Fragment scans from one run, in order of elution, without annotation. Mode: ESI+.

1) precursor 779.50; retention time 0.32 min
strong (>30%): 710.665 688.679 590.719 568.735 164.920 142.939
medium (5-30%): 750.598 732.649 721.654 712.663 711.661 699.669 690.680 666.703 662.686 661.683 651.688 650.688 546.753 448.783 284.871

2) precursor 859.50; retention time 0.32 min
strong (>30%): 732.644 164.920 142.939
medium (5-30%): 852.609 852.594 852.579 830.614 803.619 793.621 792.624 781.628 752.590 750.592 734.645 733.647 730.609 722.655 721.654 710.671 661.677 590.714

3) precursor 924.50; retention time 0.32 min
strong (>30%): 874.589 852.609 852.594 830.611 808.634 803.610 710.671 164.918 142.937
medium (5-30%): 863.594 863.576 831.608 804.617 792.615 732.658 142.954

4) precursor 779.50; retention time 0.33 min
strong (>30%): 732.644 164.920
medium (5-30%): 752.587 750.603 734.648 733.647 661.680 590.719 590.709 142.938 90.977 82.945 80.949

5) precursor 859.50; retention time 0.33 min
strong (>30%): 852.588 803.616 732.644 164.920 142.938 90.976 80.948
medium (5-30%): 854.591 832.594 830.611 804.617 803.602 800.645 734.645

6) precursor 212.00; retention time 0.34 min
strong (>30%): 164.925 164.920
medium (5-30%): 207.030 190.997 90.976 90.974 73.046
weak (<5%): 210.008 207.042 207.038 191.003 80.949 80.946 79.054

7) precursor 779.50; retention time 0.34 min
strong (>30%): 732.644 590.714 164.920 90.976 80.948
medium (5-30%): 766.640 734.642 733.649 726.687 718.663 716.657 661.685 658.707 650.670 648.675 516.773 82.944

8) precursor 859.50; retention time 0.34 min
strong (>30%): 732.652 164.920 90.976 80.947
medium (5-30%): 804.629 804.611 803.616 803.602 800.634 792.610 790.623 790.603 734.656 734.639 733.655 726.693 661.680 658.704 648.668 590.719 158.965 82.944

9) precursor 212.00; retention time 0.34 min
strong (>30%): 164.921 164.918 90.976 80.948
medium (5-30%): 207.035 207.030 191.003 166.918 166.915 93.070 90.981 82.948 82.946 82.942 80.950 80.945
weak (<5%): 209.031 208.034 205.065 192.998 192.003 192.000 191.000 190.997 73.046

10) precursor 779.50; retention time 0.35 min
strong (>30%): 732.646 590.714 164.921 90.977 80.947
medium (5-30%): 734.648 733.658 733.641 726.693 716.660 716.646 710.709 658.701 650.668 648.675 642.717 592.712 584.759 574.737 574.723 516.766 506.745 226.951 216.921 82.945 80.952

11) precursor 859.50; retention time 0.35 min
strong (>30%): 790.606 732.644 164.921 90.977 82.944 80.948
medium (5-30%): 852.611 852.591 832.603 803.616 803.602 800.634 792.613 784.652 774.623 734.648 716.660 658.704 648.673 590.719

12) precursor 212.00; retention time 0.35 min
strong (>30%): 164.920
medium (5-30%): 207.033 207.030 205.072 205.066 191.002 166.919 166.915 121.064 119.050 93.071 91.055 91.052 90.981 90.977 90.975 82.947 82.944 80.952 80.948 80.946 79.054 73.047
weak (<5%): 207.023 205.155 205.063 166.927 166.924 166.912 165.924 92.980 77.040 77.038 77.037 58.063 55.054

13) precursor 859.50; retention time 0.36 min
strong (>30%): 852.594 803.613 792.610 790.606 732.641 164.921 142.939 82.944 80.948
medium (5-30%): 854.588 833.596 832.594 830.611 804.620 734.650 733.649 710.660 590.714 90.977

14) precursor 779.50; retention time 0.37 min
strong (>30%): 732.644 164.920 142.939 80.948
medium (5-30%): 752.590 750.598 734.642 733.660 733.647 710.662 688.676 661.675 648.673 592.707 590.716 568.733 82.944

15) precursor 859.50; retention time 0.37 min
strong (>30%): 852.594 803.622 732.646 164.920 142.938 80.948
medium (5-30%): 854.600 832.603 830.614 804.614 792.618 790.606 734.642 733.652 710.668 590.721 590.709 82.945

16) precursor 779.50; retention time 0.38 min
strong (>30%): 732.641 710.662 688.681 666.700 590.714 568.733 164.921 142.938
medium (5-30%): 721.662 690.688 690.675 668.694 661.685 651.688 650.691 592.707 546.758 546.748 448.783 426.802 80.947

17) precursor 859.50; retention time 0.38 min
strong (>30%): 852.600 830.608 732.638 710.673 710.662 590.714 164.921 142.938
medium (5-30%): 854.594 848.573 832.603 803.613 793.627 792.627 792.604 790.606 734.636 733.647 722.652 721.662

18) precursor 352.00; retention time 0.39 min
strong (>30%): 306.853 164.921 164.920
medium (5-30%): 308.853 306.864 306.858 306.842 222.882 222.859 166.919 142.937 73.046
weak (<5%): 348.993 341.097 341.089 327.079 326.799 324.804 308.847 306.878 306.830 302.821 274.978 272.980 242.918 232.916 226.862 222.863 202.927 185.045 166.928 166.915 142.939 103.075 59.049 59.031

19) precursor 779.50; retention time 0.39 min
strong (>30%): 710.660 690.680 688.681 666.698 590.714 568.733 546.748 448.786 426.800 164.920 142.938
medium (5-30%): 668.707 668.688 650.691 570.732 306.853

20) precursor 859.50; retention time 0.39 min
strong (>30%): 830.611 786.651 732.655 732.641 721.651 710.662 688.692 688.681 661.677 164.921 142.938
medium (5-30%): 788.636 781.645 730.612 728.611 712.655 700.671 699.680 690.672 666.698 662.678 650.694 590.719

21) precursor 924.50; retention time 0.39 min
strong (>30%): 832.609 830.617 830.593 810.620 808.637 732.644 712.663 710.662 688.689 142.938
medium (5-30%): 852.597 831.623 590.716

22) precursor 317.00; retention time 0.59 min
strong (>30%): 98.989 98.984
medium (5-30%): 289.853 247.897 247.892 247.890 240.888 229.882 218.938 215.024 176.991 176.989 176.988 174.994 174.991 153.071 153.070 153.067 59.031
weak (<5%): 268.883 266.997 251.048 251.001 250.988 233.039 218.946 218.943 218.941 200.931 200.927 152.059 139.015 79.015

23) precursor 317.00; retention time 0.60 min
strong (>30%): 98.983
medium (5-30%): 307.865 251.048 247.897 230.891 229.881 218.940 174.998 174.997 174.994 174.992 174.990
weak (<5%): 289.846 282.057 282.055 253.003 251.058 247.894 229.887 228.091 218.937 215.023 215.021 214.921 211.883 200.930 177.998 176.991 153.076 152.067 59.050

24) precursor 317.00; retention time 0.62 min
strong (>30%): 98.984
medium (5-30%): 307.860 247.894 230.893 230.891 215.030 176.994 176.987 175.000 174.994 174.992 153.073 152.061 98.989
weak (<5%): 289.855 247.889 229.881 218.943 215.024 214.917 212.884 212.881 211.900 211.870 202.924 200.921 184.987 175.006 174.986 151.057 95.084 85.102 80.973 75.024 59.051 57.069

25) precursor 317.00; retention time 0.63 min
strong (>30%): 98.985
medium (5-30%): 251.046 233.037 230.895 230.886 227.905 218.946 215.026 152.062 151.054 77.037
weak (<5%): 251.004 218.941 218.940 218.938 211.871 200.937 176.993 175.014 174.993 174.991 174.990 174.989 153.071 81.068 69.071 59.050 59.031

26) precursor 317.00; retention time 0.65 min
strong (>30%): 98.984
medium (5-30%): 247.892 230.894 230.885 215.027 176.989 174.997 174.994 174.991 164.874 153.072 152.063 100.991 98.990 98.980
weak (<5%): 289.842 282.065 282.047 253.001 251.048 251.038 251.002 229.885 229.881 229.106 228.093 227.902 212.881 211.874 165.910 80.974 59.031

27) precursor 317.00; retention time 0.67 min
strong (>30%): 98.984
medium (5-30%): 229.883 228.093 218.940 200.933 176.987 174.994 174.992 153.074 77.038
weak (<5%): 289.855 289.853 268.019 251.067 251.006 247.895 247.892 240.872 231.905 218.943 215.026 153.070 152.062 152.061 124.009

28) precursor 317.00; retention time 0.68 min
strong (>30%): 98.984
medium (5-30%): 289.858 251.049 251.045 250.998 247.895 230.894 230.888 229.881 216.031 215.027 215.024 212.881 212.878 176.988 174.997 174.991 153.070 152.065 130.977 80.974
weak (<5%): 240.886 239.880 214.917 213.890 210.882 194.885 176.991 164.874 152.062 152.059 149.023 137.022 77.040 75.029 51.022

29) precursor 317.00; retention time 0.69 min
strong (>30%): 98.984
medium (5-30%): 289.847 247.892 230.894 230.892 230.891 218.935 215.024 212.885 212.882 211.872 174.993 153.069 152.059 98.990
weak (<5%): 229.882 229.881 218.944 215.033 210.886 200.931 176.991 176.988 176.987 164.874 162.902 152.902 152.067 152.064 77.038 77.014 75.026 73.043 59.047 59.032 57.070

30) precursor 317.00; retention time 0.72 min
strong (>30%): 98.984
medium (5-30%): 228.093 215.026 174.993 152.062
weak (<5%): 283.053 271.856 252.997 251.069 251.051 251.045 251.041 233.037 230.894 230.886 215.021 212.885 212.876 207.953 187.033 175.006 168.058 164.878 164.872 153.078 153.070 153.067 130.980 97.101 80.974 77.039 77.037 73.045 59.048 59.033 59.030

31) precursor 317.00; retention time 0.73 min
strong (>30%): 98.984
medium (5-30%): 176.990 174.995 174.991 153.070 98.988
weak (<5%): 289.858 289.841 288.933 283.050 278.907 253.005 252.997 251.012 251.007 251.003 250.998 247.898 247.897 231.901 231.897 230.891 230.888 218.940 215.023 212.879 176.985 176.983 131.046 100.993 100.989 77.015 59.030

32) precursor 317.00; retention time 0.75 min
strong (>30%): 98.984
medium (5-30%): 247.892 230.889 176.989 174.995 174.991 98.988
weak (<5%): 307.862 290.863 290.859 289.853 283.052 251.044 250.994 233.040 233.034 230.885 220.936 218.943 215.023 215.021 214.915 213.890 177.004 175.004 164.870 153.067 152.062 77.040 73.048 59.050 59.031

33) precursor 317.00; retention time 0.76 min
strong (>30%): 98.985 98.983
medium (5-30%): 230.889 215.026 176.991 174.995 174.994 174.991 174.990 153.070 152.063 98.991 59.031
weak (<5%): 289.861 268.808 251.049 251.044 251.041 237.952 233.037 230.898 230.895 229.882 228.094 218.941 218.934 213.878 207.947 207.032 200.928 165.880 164.872 133.101 130.980 80.974

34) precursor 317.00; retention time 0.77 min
strong (>30%): 98.985
medium (5-30%): 176.991 176.988 174.997 174.991 153.070 152.063 77.039 59.049
weak (<5%): 251.049 250.996 233.037 228.091 218.949 218.938 215.024 212.878 200.928

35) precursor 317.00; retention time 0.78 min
strong (>30%): 98.984
medium (5-30%): 176.994 176.991 176.988 176.984 174.997 174.994 174.993 174.990
weak (<5%): 307.860 253.001 252.998 230.892 230.891 221.095 218.944 215.035 215.032 215.027 215.024 215.021 215.020 175.006 175.000 153.069 153.068 153.065 152.065 152.062 109.101 100.988 91.056 85.045 77.015 73.048 55.054

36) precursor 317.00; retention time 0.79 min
strong (>30%): 98.987 98.984
medium (5-30%): 174.996 174.993 174.990
weak (<5%): 289.858 289.851 286.947 282.054 248.906 234.042 230.894 230.890 227.908 218.940 218.939 215.026 215.025 215.023 212.880 176.995 176.988 175.002 164.873 164.870 153.068 152.066 152.062 77.038 59.032 59.030

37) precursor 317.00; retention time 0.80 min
strong (>30%): 98.985 98.982
medium (5-30%): 288.933 233.039 230.892 230.889 218.943 218.940 215.027 215.024 176.988 174.998 174.993 174.990 152.062 98.990 98.988 59.031
weak (<5%): 289.860 278.904 268.804 268.798 261.056 251.049 251.043 248.899 247.897 240.884 233.034 210.938 196.907 176.996 164.876

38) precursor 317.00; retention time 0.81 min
strong (>30%): 174.991 98.984
medium (5-30%): 289.848 251.004 250.999 230.892 215.029 212.881 176.992 176.990 176.987 174.994 152.063 152.059 98.992 59.031
weak (<5%): 313.257 311.311 307.874 307.860 298.897 274.878 271.853 268.798 254.873 253.000 251.045 229.102 228.895 215.023 197.168 168.058 152.068 80.975 77.039 59.034

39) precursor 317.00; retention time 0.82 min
strong (>30%): 98.984
medium (5-30%): 250.999 247.892 230.889 215.027 215.026 176.992 176.990 175.008 174.994 174.991 174.989 152.060 73.048 59.032
weak (<5%): 253.003

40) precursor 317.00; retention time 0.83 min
strong (>30%): 98.984
medium (5-30%): 289.848 230.888 174.997 174.994 174.990 174.987 152.063 98.988
weak (<5%): 289.860 268.793 258.972 251.045 251.001 248.899 233.037 230.891 228.093 215.032 215.026 215.023 215.021 212.881 212.878 176.988 175.993 164.874 153.071 153.069 73.046 67.053 59.032 59.030

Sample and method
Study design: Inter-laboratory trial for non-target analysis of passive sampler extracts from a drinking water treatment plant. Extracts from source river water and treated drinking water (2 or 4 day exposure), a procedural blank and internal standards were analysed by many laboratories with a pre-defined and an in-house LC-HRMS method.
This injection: run type: blank; method: in-house method, reversed-phase LC-HRMS
MassIVE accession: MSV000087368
